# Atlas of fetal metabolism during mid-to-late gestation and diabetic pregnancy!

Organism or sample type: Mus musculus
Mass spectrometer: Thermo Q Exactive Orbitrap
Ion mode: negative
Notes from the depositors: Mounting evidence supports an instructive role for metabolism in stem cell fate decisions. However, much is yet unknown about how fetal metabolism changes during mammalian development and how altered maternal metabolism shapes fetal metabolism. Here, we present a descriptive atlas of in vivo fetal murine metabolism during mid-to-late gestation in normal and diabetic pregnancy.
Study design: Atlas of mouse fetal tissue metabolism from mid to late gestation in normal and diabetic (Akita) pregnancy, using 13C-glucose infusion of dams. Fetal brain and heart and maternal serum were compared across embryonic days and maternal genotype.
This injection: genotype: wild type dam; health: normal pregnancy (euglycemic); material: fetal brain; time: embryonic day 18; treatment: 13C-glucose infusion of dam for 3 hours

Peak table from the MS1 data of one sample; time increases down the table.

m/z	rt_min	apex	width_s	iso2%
88.0385	3.55	7.7e4	58	-
394.0895	3.55	5.3e4	29	-
243.1331	3.55	4.5e4	77	-
167.0134	3.55	3.3e4	32	-
182.9781	3.55	3.0e4	26	-
182.9402	3.55	1.7e4	51	-
133.0590	3.55	1.5e4	26	-
409.1800	3.55	1.5e4	23	-
244.0978	3.55	1.3e4	42	-
164.0003	3.60	2.0e5	32	-
165.9916	3.60	8.0e4	19	-
182.9869	3.60	7.7e4	16	-
408.1120	3.60	7.1e4	23	-
210.9840	3.60	6.4e4	45	-
400.0889	3.60	5.4e4	61	-
218.0647	3.60	4.8e4	16	-
407.1076	3.60	4.3e4	23	-
112.0384	3.60	3.6e4	86	-
185.0115	3.60	2.9e4	41	-
182.9731	3.60	2.9e4	64	-
166.0016	3.60	2.5e4	38	-
430.0930	3.60	2.4e4	23	-
174.0539	3.60	2.3e4	26	-
422.0710	3.60	2.1e4	35	-
110.9738	3.60	2.1e4	19	-
344.1438	3.60	2.0e4	61	-
250.9764	3.60	1.9e4	23	-
218.0748	3.60	1.8e4	32	-
138.9991	3.60	1.4e4	29	-
178.9919	3.60	1.4e4	19	-
132.0282	3.60	1.0e4	71	-
379.0126	3.66	1.3e5	29	-
144.0645	3.66	5.2e4	51	-
227.9903	3.66	4.1e4	38	-
355.0586	3.66	3.4e4	29	-
378.0083	3.66	3.2e4	22	-
489.0985	3.66	2.3e4	13	-
370.9523	3.66	2.2e4	32	-
371.0317	3.66	2.1e4	35	-
120.9945	3.66	1.9e4	32	-
377.0404	3.66	1.7e4	25	-
221.0281	3.66	1.6e4	35	-
123.0544	3.66	1.3e4	86	-
178.0702	3.66	1.1e4	93	-
193.0260	3.66	1.1e4	29	-
190.0159	3.71	1.9e5	38	-
187.9978	3.71	1.7e5	32	-
377.1030	3.71	1.3e5	38	-
355.0226	3.71	6.7e4	22	-
306.0243	3.71	3.2e4	25	-
327.0826	3.71	2.9e4	41	-
72.9913	3.71	2.6e4	48	-
333.0410	3.71	2.6e4	22	-
170.0187	3.71	2.5e4	32	-
301.0702	3.71	2.2e4	22	-
132.0556	3.71	2.1e4	42	-
461.9643	3.71	2.1e4	22	-
383.1105	3.71	1.6e4	16	-
409.1262	3.71	1.6e4	29	-
192.0766	3.71	1.6e4	32	-
148.0054	3.71	1.6e4	16	-
236.1717	3.71	1.6e4	151	-
203.1018	3.71	1.4e4	19	-
210.0422	3.71	1.2e4	13	-
93.9707	3.71	1.1e4	16	-
400.9942	3.71	1.1e4	13	-
216.0857	3.77	1.3e5	45	-
339.9805	3.77	1.2e5	32	-
166.0391	3.77	8.3e4	38	-
193.0801	3.77	6.2e4	48	-
105.0448	3.77	5.7e4	35	-
142.0489	3.77	3.9e4	283	-
147.0641	3.77	3.3e4	51	-
100.0021	3.77	3.2e4	35	-
166.0274	3.77	3.1e4	35	-
417.9576	3.77	2.1e4	19	-
443.9534	3.77	2.0e4	22	-
249.9983	3.77	1.7e4	32	-
386.0370	3.77	1.5e4	13	-
161.0800	3.77	1.3e4	32	-
328.1531	3.77	1.1e4	35	-
172.1402	3.77	1.0e4	36	-
167.0153	3.82	5.7e4	32	-
166.0244	3.82	5.5e4	23	-
203.0305	3.82	3.9e4	32	-
251.0767	3.82	3.7e4	38	-
411.1058	3.82	3.1e4	48	-
244.1170	3.82	2.9e4	70	-
74.0227	3.82	2.8e4	51	-
169.0599	3.82	2.7e4	51	-
340.0317	3.82	2.7e4	44	-
379.1693	3.82	2.6e4	25	-
88.0022	3.82	1.4e4	103	-
79.9551	3.87	9.8e4	45	-
165.9940	3.87	8.0e4	22	-
166.0102	3.87	6.6e4	35	-
191.0733	3.87	4.2e4	41	-
392.1356	3.87	3.8e4	29	-
400.1582	3.87	3.3e4	16	-
202.0703	3.87	2.7e4	77	-
178.0158	3.92	1.5e5	35	-
164.0559	3.92	7.5e4	38	-
164.0930	3.92	4.7e4	19	-
163.0379	3.92	4.5e4	29	-
150.0209	3.92	3.5e4	41	-
250.0735	3.92	3.2e4	44	-
139.0492	3.92	2.7e4	32	-
164.9531	3.92	2.5e4	302	-
181.0753	3.92	2.4e4	22	-
124.0053	3.92	1.5e4	60	-
147.0430	3.98	8.1e4	19	-
166.0230	3.98	5.1e4	32	-
338.0347	3.98	4.0e4	16	-
279.0659	3.98	3.6e4	25	-
224.0809	3.98	3.0e4	287	-
289.1385	3.98	1.8e4	32	-
462.1695	4.03	1.4e5	25	-
243.9660	4.03	1.3e5	13	-
116.9265	4.03	8.5e4	16	-
246.9761	4.03	5.6e4	13	-
434.1381	4.03	4.5e4	25	-
353.1125	4.03	2.7e4	22	-
258.0771	4.03	2.6e4	19	-
414.0974	4.03	2.1e4	28	-
309.0318	4.03	1.8e4	25	-
316.1376	4.03	1.5e4	28	-
221.0101	4.08	1.8e5	13	-
87.0070	4.08	1.8e5	38	-
89.0105	4.08	1.5e5	16	-
193.0600	4.08	1.4e5	28	-
224.0205	4.08	1.2e5	13	-
90.0348	4.08	1.2e5	19	-
188.0499	4.08	7.2e4	28	-
476.1279	4.08	6.0e4	28	-
270.9735	4.08	4.9e4	35	-
440.0944	4.08	4.8e4	28	-
111.0308	4.08	4.7e4	22	-
115.0187	4.08	4.1e4	32	-
166.0449	4.08	3.7e4	204	-
201.0555	4.08	3.6e4	22	-
336.1015	4.08	2.5e4	25	-
340.0808	4.08	1.7e4	19	-
113.0529	4.08	1.6e4	25	-
336.8962	4.08	1.5e4	106	-
404.1280	4.13	1.8e5	32	-
454.1467	4.13	1.4e5	32	-
350.1066	4.13	1.3e5	44	-
328.0428	4.13	8.3e4	38	-
92.0087	4.13	8.3e4	25	-
341.0768	4.13	7.4e4	32	-
89.0463	4.13	7.2e4	13	-
305.0345	4.13	6.3e4	22	-
333.0915	4.13	6.2e4	32	-
93.0333	4.13	5.4e4	25	-
92.0452	4.13	3.7e4	32	-
166.0411	4.13	3.2e4	54	-
432.0657	4.13	2.7e4	19	-
455.0519	4.13	2.3e4	19	-
192.9960	4.13	2.2e4	32	-
287.0685	4.13	2.2e4	32	-
148.0594	4.13	2.1e4	41	-
164.0332	4.13	1.9e4	35	-
182.9959	4.13	1.8e4	61	-
182.8955	4.13	1.5e4	22	-
89.0339	4.19	1.9e5	22	-
89.0165	4.19	1.9e5	22	-
71.0121	4.19	1.3e5	99	-
296.0977	4.19	1.1e5	38	-
487.1279	4.19	1.1e5	25	-
182.9353	4.19	8.3e4	102	-
327.0420	4.19	6.4e4	28	-
190.0052	4.19	4.3e4	61	-
286.0660	4.19	4.2e4	32	-
412.1010	4.19	3.7e4	19	-
166.0293	4.19	3.5e4	191	-
437.0643	4.19	2.9e4	25	-
432.1022	4.19	2.3e4	16	-
297.1507	4.19	2.1e4	83	-
182.9439	4.19	1.9e4	19	-
107.0482	4.19	1.4e4	22	-
223.0373	4.24	1.2e5	32	-
217.0332	4.24	1.0e5	32	-
79.9552	4.24	5.4e4	95	-
291.9941	4.24	3.9e4	28	-
278.0683	4.24	3.2e4	41	-
233.0817	4.24	2.9e4	25	-
133.0293	4.24	2.3e4	35	-
96.9829	4.24	1.9e4	149	-
155.1057	4.24	1.8e4	146	-
365.0435	4.24	1.6e4	16	-
435.0861	4.29	1.3e5	38	-
94.0482	4.29	9.1e4	29	-
192.0655	4.29	4.6e4	22	-
401.0795	4.29	4.3e4	19	-
235.0803	4.29	3.9e4	38	-
188.0591	4.29	3.5e4	22	-
267.0578	4.29	2.5e4	32	-
415.0634	4.29	2.5e4	28	-
110.0228	4.29	2.4e4	277	-
290.0271	4.29	1.8e4	29	-
264.1586	4.29	1.5e4	122	-
155.0440	4.29	1.5e4	25	-
149.0537	4.29	1.4e4	19	-
282.2782	4.29	1.3e4	29	-
279.0368	4.35	1.8e5	35	37
413.1647	4.35	1.4e5	35	-
379.0977	4.35	1.1e5	19	-
288.9838	4.35	9.1e4	35	-
115.0016	4.35	8.6e4	38	-
174.0387	4.35	6.3e4	38	-
99.0067	4.35	4.6e4	41	-
197.0036	4.35	4.0e4	29	-
324.0722	4.35	3.7e4	29	-
111.0313	4.35	3.6e4	19	-
110.0340	4.35	3.6e4	51	-
425.0102	4.35	3.4e4	35	-
293.0497	4.35	3.3e4	16	-
362.1177	4.35	3.2e4	35	-
301.1383	4.35	3.0e4	83	-
287.9876	4.35	2.7e4	29	-
213.1840	4.35	1.9e4	86	-
374.1541	4.40	1.6e5	19	-
157.0110	4.40	1.3e5	32	-
226.0812	4.40	1.0e5	32	-
481.1901	4.40	8.3e4	35	-
346.1162	4.40	8.2e4	32	-
461.1487	4.40	7.2e4	16	-
90.0289	4.40	6.3e4	19	-
339.0475	4.40	5.6e4	16	-
298.0215	4.40	4.6e4	22	-
231.0967	4.40	4.4e4	29	-
246.0793	4.40	4.4e4	35	-
174.0752	4.40	4.0e4	54	-
448.1538	4.40	2.9e4	32	-
89.0903	4.40	2.9e4	16	-
166.0595	4.40	2.6e4	169	-
361.1479	4.40	2.4e4	79	-
167.0517	4.40	2.4e4	185	-
291.0872	4.40	2.4e4	13	-
328.1048	4.40	2.2e4	67	-
235.0373	4.40	1.8e4	29	-
464.1590	4.40	1.8e4	13	-
136.0262	4.40	1.8e4	23	-
130.0399	4.45	1.6e5	10	-
169.0155	4.45	1.6e5	29	-
451.1434	4.45	5.5e4	19	-
130.0794	4.45	5.2e4	26	-
130.0904	4.45	5.0e4	35	-
242.1014	4.45	4.0e4	70	-
205.0888	4.45	3.1e4	32	-
90.0228	4.45	2.8e4	13	-
142.0852	4.45	2.5e4	70	-
265.1187	4.45	2.2e4	44	-
184.0705	4.45	1.8e4	32	-
262.1430	4.45	1.3e4	67	-
322.1119	4.51	1.9e5	32	-
207.0753	4.51	1.3e5	29	-
196.0708	4.51	2.4e4	32	-
374.1188	4.51	2.4e4	20	-
304.0503	4.51	2.2e4	19	-
413.0836	4.51	2.1e4	13	-
173.9821	4.51	1.8e4	23	-
169.1212	4.51	1.5e4	41	-
159.0755	4.51	1.5e4	19	-
201.1110	4.51	1.4e4	26	-
117.0344	4.51	1.3e4	26	-
308.0711	4.56	1.0e5	20	-
411.1239	4.56	7.7e4	32	-
301.9983	4.56	4.5e4	38	-
267.0812	4.56	4.2e4	20	-
280.0765	4.56	3.8e4	19	-
339.1205	4.56	3.7e4	32	-
132.0467	4.56	2.3e4	35	-
281.0968	4.56	2.2e4	16	-
239.0631	4.56	2.0e4	23	-
256.0918	4.56	1.7e4	63	-
144.0434	4.56	1.6e4	20	-
146.9639	4.61	6.2e4	16	-
270.0999	4.61	6.1e4	29	-
130.0803	4.61	5.3e4	35	-
386.1177	4.61	4.9e4	32	-
150.0151	4.61	4.5e4	32	-
182.0473	4.61	4.4e4	29	-
235.9516	4.61	4.3e4	19	-
264.0720	4.61	3.9e4	26	-
273.0743	4.61	3.3e4	26	-
399.0765	4.61	2.8e4	16	-
324.1639	4.61	2.5e4	20	-
130.0918	4.61	2.4e4	29	-
160.1232	4.61	1.9e4	25	-
256.0652	4.61	1.8e4	16	-
172.0958	4.61	1.5e4	54	-
236.0579	4.61	1.5e4	26	-
100.0021	4.61	1.3e4	13	-
160.0958	4.67	1.3e5	32	-
236.0028	4.67	9.7e4	32	-
158.1165	4.67	9.5e4	32	-
264.1070	4.67	8.2e4	29	-
130.1008	4.67	7.2e4	26	-
348.0886	4.67	4.2e4	32	-
131.0823	4.67	2.9e4	35	-
142.9940	4.67	2.3e4	35	-
431.1385	4.67	2.2e4	19	-
220.1170	4.67	1.9e4	26	-
444.1956	4.67	1.8e4	19	-
286.0888	4.67	1.7e4	26	-
156.0111	4.72	1.0e5	28	-
202.1064	4.72	9.8e4	38	-
176.0544	4.72	8.6e4	29	-
130.0686	4.72	7.4e4	31	-
131.0433	4.72	6.1e4	35	-
128.0176	4.72	3.1e4	26	-
250.0661	4.72	3.0e4	25	-
447.2061	4.72	2.4e4	38	-
418.1801	4.72	2.3e4	47	-
158.0177	4.72	2.3e4	25	-
184.0960	4.72	2.3e4	31	-
128.0283	4.72	2.3e4	26	-
266.1136	4.72	2.1e4	25	-
185.0910	4.72	1.9e4	28	-
179.0647	4.72	1.9e4	16	-
215.1017	4.72	1.8e4	28	-
240.1415	4.72	1.8e4	255	-
114.9561	4.72	1.8e4	155	-
302.0497	4.72	1.8e4	28	-
343.0607	4.72	1.7e4	54	-
253.0480	4.77	1.4e5	28	-
280.0840	4.77	1.1e5	32	-
342.1202	4.77	7.9e4	16	-
127.0493	4.77	5.8e4	25	-
157.0145	4.77	4.3e4	28	-
130.0893	4.77	4.2e4	32	-
189.0860	4.77	3.9e4	25	-
284.0802	4.77	3.0e4	13	-
308.0788	4.77	2.7e4	38	-
390.1307	4.77	2.7e4	31	-
388.1334	4.77	2.5e4	28	-
182.9791	4.77	2.5e4	54	-
139.0492	4.77	2.3e4	22	-
388.0969	4.77	2.3e4	13	-
204.1133	4.77	2.1e4	29	-
130.0960	4.77	2.0e4	26	-
233.0193	4.77	1.8e4	13	-
211.1069	4.77	1.7e4	32	-
209.0524	4.77	1.6e4	13	-
390.1127	4.83	1.3e5	25	108
322.0064	4.83	8.4e4	25	-
188.0342	4.83	6.6e4	25	-
146.0622	4.83	5.3e4	22	-
106.9418	4.83	5.1e4	114	-
184.9659	4.83	4.9e4	60	-
244.0296	4.83	4.2e4	16	-
198.0526	4.83	4.2e4	25	-
319.0745	4.83	3.9e4	19	-
148.0600	4.83	3.8e4	22	-
232.0241	4.83	3.2e4	19	-
146.0487	4.83	2.8e4	19	-
337.0857	4.83	2.7e4	25	-
325.1116	4.83	2.5e4	28	-
359.1288	4.83	2.3e4	16	-
231.0214	4.83	2.2e4	16	-
166.0594	4.83	2.1e4	38	-
130.0763	4.83	1.7e4	26	-
406.1308	4.83	1.5e4	16	-
177.0386	4.83	1.4e4	32	-
146.0571	4.83	1.4e4	13	-
264.1586	4.83	1.3e4	70	-
126.0176	4.88	1.6e5	25	-
150.0374	4.88	1.6e5	25	-
144.9734	4.88	6.2e4	102	-
104.0334	4.88	3.9e4	25	-
100.0385	4.88	3.8e4	32	-
148.0219	4.88	3.6e4	25	-
283.1313	4.88	3.5e4	25	-
148.0356	4.88	3.4e4	22	-
384.1498	4.88	3.2e4	22	-
168.0257	4.88	3.2e4	25	-
182.0106	4.88	2.9e4	25	-
293.0969	4.88	2.8e4	15	-
478.1575	4.88	2.5e4	25	-
148.0368	4.88	2.5e4	16	-
139.0128	4.88	2.4e4	38	-
182.9471	4.88	2.4e4	51	-
322.0578	4.88	2.2e4	15	-
234.0963	4.88	1.9e4	22	-
199.0700	4.88	1.8e4	44	-
296.0712	4.88	1.5e4	16	-
192.0313	4.93	1.2e5	50	-
74.0230	4.93	1.1e5	25	-
210.0421	4.93	7.2e4	28	-
320.0086	4.93	4.8e4	28	-
146.0644	4.93	4.5e4	19	-
148.0624	4.93	2.7e4	16	-
166.0767	4.93	2.6e4	117	-
289.0534	4.93	2.5e4	38	-
357.1310	4.93	2.5e4	25	-
147.0409	4.93	2.3e4	15	-
134.0802	4.93	1.8e4	22	-
84.0436	4.93	1.7e4	16	-
287.1227	4.93	1.5e4	25	-
